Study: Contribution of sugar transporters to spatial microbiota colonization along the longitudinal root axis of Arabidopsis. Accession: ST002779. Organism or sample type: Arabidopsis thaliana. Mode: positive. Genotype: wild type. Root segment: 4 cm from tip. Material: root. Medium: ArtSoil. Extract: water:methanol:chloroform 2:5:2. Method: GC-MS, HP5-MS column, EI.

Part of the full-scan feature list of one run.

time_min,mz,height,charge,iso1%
14.37,245.103,6.8e3,-,-
14.38,173.064,2.2e4,-,-
14.38,157.031,1.4e4,-,-
14.38,316.103,1.3e4,-,-
14.38,157.062,1.1e4,-,-
14.38,288.140,2.9e3,-,-
14.40,172.097,3.4e3,-,-
14.41,204.099,1.0e4,-,-
14.41,277.146,9.8e3,1,28
14.41,364.178,9.7e3,1,36
14.41,201.099,3.7e3,-,-
14.41,231.104,2.8e3,-,-
14.41,335.173,2.6e3,-,-
14.41,147.174,3.9e3,-,-
14.41,133.013,3.7e3,-,-
14.46,159.077,4.0e3,-,-
14.46,301.126,3.5e3,-,-
14.46,247.117,2.0e4,1,24
14.46,305.140,1.5e4,-,-
14.46,219.112,1.3e4,-,-
14.46,133.014,6.9e3,-,-
14.46,345.136,4.1e3,-,-
14.46,163.060,2.8e3,-,-
14.46,233.102,2.5e3,-,-
14.46,157.067,1.9e4,-,-
14.46,204.098,1.0e4,-,-
14.46,89.041,9.2e3,1,13
14.46,365.163,7.5e3,1,30
14.46,306.143,5.6e3,-,-
14.46,334.145,5.6e3,-,-
14.46,435.182,5.1e3,1,45
14.46,335.144,4.3e3,-,-
14.46,361.135,3.3e3,1,39
14.46,271.084,3.1e3,-,-
14.46,246.105,2.5e3,-,-
14.46,406.179,2.5e3,1,42
14.47,129.071,1.9e4,-,-
14.47,319.156,1.7e4,1,34
14.47,117.037,1.4e4,1,12
14.47,333.145,1.3e4,-,-
